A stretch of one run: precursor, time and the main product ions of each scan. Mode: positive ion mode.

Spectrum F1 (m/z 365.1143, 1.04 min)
<peaks>
136.0432 : 64,
143.1061 : 85,
193.0895 : 75,
201.0153 : 81,
203.0493 : 100,
216.9815 : 76,
230.1182 : 62,
231.0823 : 67,
247.1475 : 79,
260.0858 : 92,
282.0725 : 74,
301.1402 : 65,
332.1193 : 68,
348.1367 : 68
</peaks>

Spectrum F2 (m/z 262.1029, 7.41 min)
<peaks>
107.1404 : 34,
136.0688 : 29,
157.1514 : 30,
161.0121 : 29,
191.7892 : 38,
201.0493 : 31,
216.0632 : 32,
217.0786 : 100,
218.0912 : 43,
236.8790 : 33,
244.0850 : 46,
244.9259 : 32,
252.0033 : 33,
253.9248 : 30
</peaks>

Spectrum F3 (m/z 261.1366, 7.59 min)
<peaks>
110.0750 : 67,
120.0802 : 58,
143.9904 : 58,
166.9266 : 72,
173.1263 : 69,
182.9056 : 59,
205.1700 : 83,
212.1531 : 58,
217.0630 : 61,
220.1411 : 100,
221.8393 : 59,
237.1478 : 66,
247.8868 : 61,
259.1359 : 59
</peaks>

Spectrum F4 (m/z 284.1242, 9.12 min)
<peaks>
84.8666 : 73,
99.9853 : 70,
113.0643 : 88,
117.1297 : 82,
121.8483 : 77,
168.0678 : 75,
169.0719 : 78,
184.0271 : 73,
196.9692 : 82,
218.9085 : 100,
225.2257 : 92,
227.1758 : 80,
266.1188 : 72,
282.1187 : 75
</peaks>

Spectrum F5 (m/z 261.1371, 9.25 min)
<peaks>
108.0754 : 57,
120.0799 : 65,
134.1783 : 87,
161.0243 : 83,
179.0341 : 67,
189.1380 : 78,
210.9172 : 68,
216.1375 : 68,
221.0102 : 70,
224.1994 : 57,
230.0060 : 100,
233.1650 : 95,
235.1721 : 81,
242.0834 : 70
</peaks>

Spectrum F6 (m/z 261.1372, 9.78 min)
<peaks>
78.0986 : 100,
92.9646 : 87,
93.0663 : 91,
97.9874 : 89,
133.1475 : 98,
143.1249 : 94,
144.0240 : 89,
164.9143 : 78,
217.0896 : 91,
222.9586 : 83,
233.2533 : 80,
239.0676 : 83,
245.0690 : 81,
246.0605 : 87
</peaks>

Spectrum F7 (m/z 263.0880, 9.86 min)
<peaks>
146.0879 : 5,
164.8019 : 5,
172.9433 : 5,
180.9541 : 6,
190.0639 : 12,
216.0679 : 5,
218.0790 : 19,
229.9488 : 6,
245.0728 : 29,
246.0713 : 12,
248.8030 : 7,
251.1315 : 5,
252.9515 : 6,
261.1315 : 100
</peaks>

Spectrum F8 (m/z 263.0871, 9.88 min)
<peaks>
118.0428 : 7,
119.0505 : 9,
121.0239 : 7,
126.0474 : 7,
134.1739 : 7,
158.9803 : 7,
192.2247 : 9,
217.0729 : 14,
217.8676 : 7,
221.1466 : 7,
222.9647 : 7,
245.0703 : 61,
249.8969 : 8,
261.1310 : 100
</peaks>

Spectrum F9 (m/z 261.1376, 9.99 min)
<peaks>
102.0256 : 83,
130.1060 : 92,
137.9789 : 94,
143.1395 : 70,
143.9977 : 83,
152.0729 : 94,
175.0294 : 87,
199.9553 : 100,
209.1836 : 77,
229.9215 : 94,
235.9022 : 81,
245.0685 : 98,
245.1932 : 74,
245.8855 : 81
</peaks>

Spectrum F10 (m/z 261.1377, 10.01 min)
<peaks>
134.0009 : 81,
139.0518 : 68,
162.0034 : 60,
182.9328 : 71,
190.0700 : 73,
200.9812 : 77,
204.0969 : 73,
206.9245 : 71,
210.9434 : 61,
218.0850 : 71,
222.8814 : 66,
238.0102 : 60,
245.0733 : 100
</peaks>

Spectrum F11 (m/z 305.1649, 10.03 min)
<peaks>
96.0446 : 77,
132.0473 : 81,
152.8370 : 100,
162.8833 : 72,
174.2122 : 80,
180.8897 : 78,
235.7553 : 73,
237.0620 : 70,
257.8846 : 67,
262.1466 : 67,
263.9718 : 83,
281.9193 : 78,
283.9099 : 67,
303.0974 : 73
</peaks>

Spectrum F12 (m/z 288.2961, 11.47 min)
<peaks>
106.0901 : 23,
110.1065 : 25,
157.0339 : 19,
169.8271 : 26,
176.9659 : 19,
184.8879 : 22,
198.1752 : 24,
203.8866 : 22,
238.9170 : 19,
268.2667 : 60,
269.2698 : 19,
270.0852 : 33,
284.8972 : 22,
286.2747 : 100
</peaks>

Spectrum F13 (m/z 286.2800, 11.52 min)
<peaks>
84.8815 : 4,
88.0778 : 4,
135.0816 : 4,
152.0389 : 4,
183.1135 : 4,
225.2204 : 4,
230.8980 : 4,
235.8600 : 4,
245.8706 : 5,
256.2612 : 4,
267.1921 : 5,
268.2629 : 100,
269.2666 : 19,
270.3146 : 4
</peaks>

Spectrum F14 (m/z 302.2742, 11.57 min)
<peaks>
102.0558 : 85,
116.0669 : 72,
145.1848 : 100,
157.9655 : 85,
182.8870 : 80,
205.0078 : 96,
208.9650 : 74,
211.0012 : 80,
224.2326 : 76,
226.0541 : 78,
256.2512 : 76,
282.0588 : 74,
284.0747 : 72,
299.8943 : 74
</peaks>

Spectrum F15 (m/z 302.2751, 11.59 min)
<peaks>
144.0435 : 91,
166.0438 : 91,
172.8730 : 79,
177.1171 : 87,
189.0620 : 87,
216.9582 : 81,
241.2457 : 98,
256.2644 : 100,
259.9672 : 100,
261.9897 : 83,
266.9079 : 87,
281.8890 : 89,
282.0226 : 94,
287.0383 : 83
</peaks>

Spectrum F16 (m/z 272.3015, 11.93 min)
<peaks>
83.0069 : 24,
107.9639 : 23,
125.1307 : 28,
159.1235 : 23,
172.0103 : 30,
191.1859 : 28,
193.1226 : 30,
207.0964 : 25,
228.7525 : 28,
252.0789 : 26,
253.9087 : 24,
254.2124 : 100,
255.2093 : 42,
256.2132 : 24
</peaks>

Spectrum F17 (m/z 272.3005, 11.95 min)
<peaks>
105.0638 : 33,
117.9890 : 35,
143.0873 : 32,
158.9681 : 53,
183.0787 : 38,
209.1959 : 37,
215.9306 : 37,
221.9618 : 37,
236.2088 : 33,
254.2073 : 100,
254.9473 : 32
</peaks>

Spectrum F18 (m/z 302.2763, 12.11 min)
<peaks>
67.9987 : 45,
120.0668 : 53,
136.0757 : 40,
137.1318 : 42,
162.9041 : 46,
174.9516 : 45,
177.1155 : 49,
193.9755 : 50,
209.8786 : 58,
243.0139 : 46,
256.2610 : 41,
261.0078 : 45,
279.0489 : 44,
280.8695 : 100
</peaks>

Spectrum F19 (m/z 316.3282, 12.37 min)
<peaks>
100.0742 : 11,
134.1185 : 11,
138.0141 : 10,
156.0627 : 11,
174.9041 : 13,
180.9891 : 12,
226.9648 : 11,
260.0278 : 11,
265.1234 : 13,
275.8991 : 11,
296.2920 : 75,
297.2948 : 15,
298.3044 : 25,
314.3064 : 100
</peaks>

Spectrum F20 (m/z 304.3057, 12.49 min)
<peaks>
128.0708 : 64,
134.9979 : 61,
156.8317 : 68,
158.9700 : 60,
184.1729 : 63,
204.0654 : 78,
241.2295 : 67,
245.0778 : 100,
263.9188 : 65,
276.0574 : 65,
281.9146 : 76,
284.9607 : 60,
289.2029 : 58,
294.1144 : 61
</peaks>

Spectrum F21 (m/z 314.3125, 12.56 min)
<peaks>
105.9650 : 10,
149.0544 : 9,
155.1539 : 10,
209.8289 : 9,
209.9385 : 8,
225.7757 : 10,
270.0154 : 12,
275.8757 : 8,
280.7232 : 9,
286.2693 : 10,
287.0240 : 9,
296.2957 : 100,
297.2988 : 21,
298.3089 : 11
</peaks>

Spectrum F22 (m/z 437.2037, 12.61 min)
<peaks>
146.9747 : 65,
154.0084 : 100,
187.0285 : 75,
222.0237 : 68,
303.1120 : 67,
324.9943 : 80,
340.3463 : 67,
358.1526 : 67,
372.8969 : 82,
421.3712 : 77,
422.3634 : 75,
423.3784 : 77,
427.3725 : 70,
435.2114 : 98
</peaks>

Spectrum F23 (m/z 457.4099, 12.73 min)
<peaks>
116.0715 : 64,
158.0818 : 33,
173.0849 : 100,
174.0821 : 35,
189.9029 : 35,
270.8285 : 32,
288.9295 : 41,
298.0844 : 36,
346.0269 : 35,
347.0125 : 35,
355.3408 : 46,
409.7787 : 33,
441.0709 : 40,
454.1859 : 43
</peaks>

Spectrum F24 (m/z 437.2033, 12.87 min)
<peaks>
191.8526 : 94,
225.0860 : 77,
237.1364 : 92,
252.8856 : 79,
290.3252 : 91,
303.1227 : 70,
317.1950 : 83,
319.1440 : 100,
346.8310 : 77,
383.2607 : 70,
387.1514 : 72,
388.1898 : 72,
401.9163 : 85,
435.2387 : 75
</peaks>

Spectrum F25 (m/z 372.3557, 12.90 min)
<peaks>
120.9802 : 24,
129.0900 : 82,
151.0881 : 24,
177.1117 : 33,
231.9030 : 28,
238.9141 : 33,
258.9604 : 31,
268.2634 : 26,
269.0724 : 32,
270.2809 : 100,
328.9893 : 27,
330.8728 : 27,
330.9126 : 25,
370.2881 : 28
</peaks>

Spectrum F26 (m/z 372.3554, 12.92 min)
<peaks>
129.0928 : 42,
133.0857 : 43,
181.1607 : 28,
214.1063 : 24,
215.0830 : 31,
260.1758 : 24,
267.8464 : 27,
268.2700 : 32,
270.2806 : 100,
276.2599 : 26,
288.3007 : 26,
303.8993 : 24,
305.1520 : 44,
356.2870 : 34
</peaks>

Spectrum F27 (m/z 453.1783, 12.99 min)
<peaks>
79.9298 : 97,
184.8926 : 85,
218.0824 : 73,
241.0663 : 76,
267.1660 : 75,
274.8029 : 83,
284.9144 : 76,
332.1992 : 75,
337.9372 : 80,
389.7795 : 100,
406.2169 : 80,
407.1083 : 81,
407.8070 : 78,
451.1515 : 71
</peaks>

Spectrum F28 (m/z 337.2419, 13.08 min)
<peaks>
66.9423 : 37,
113.9717 : 35,
127.0408 : 46,
144.9159 : 40,
159.0074 : 44,
203.1029 : 22,
207.0956 : 32,
239.1611 : 100,
245.0961 : 44,
257.1816 : 38,
280.2892 : 41,
289.1313 : 38,
315.0879 : 33,
335.2191 : 34
</peaks>

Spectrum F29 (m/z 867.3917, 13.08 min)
<peaks>
268.2068 : 2,
376.8878 : 2,
420.7844 : 2,
451.2932 : 2,
452.0557 : 3,
453.1662 : 100,
454.1684 : 24,
455.1703 : 12,
456.1690 : 2
</peaks>

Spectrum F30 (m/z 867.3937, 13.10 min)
<peaks>
135.0419 : 2,
204.1792 : 2,
308.7683 : 2,
309.6958 : 2,
320.0717 : 3,
320.8199 : 3,
386.7430 : 2,
437.1929 : 6,
453.0978 : 2,
453.1661 : 100,
453.7708 : 2,
454.1705 : 36,
455.1651 : 18,
456.1646 : 5
</peaks>

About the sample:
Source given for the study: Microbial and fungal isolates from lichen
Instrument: maXis
Preparation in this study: Agar plugs extracted with 4:1 ethyl acetate-methanol plus 0.1% TFA, sonicated, dried, resuspended in acetonitrile; UHPLC Kinetex C18 with water/acetonitrile formic acid gradient, maXis Q-TOF, ESI positive, data-dependent MS/MS.
Material: agar culture extract
Data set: Lichen isolates
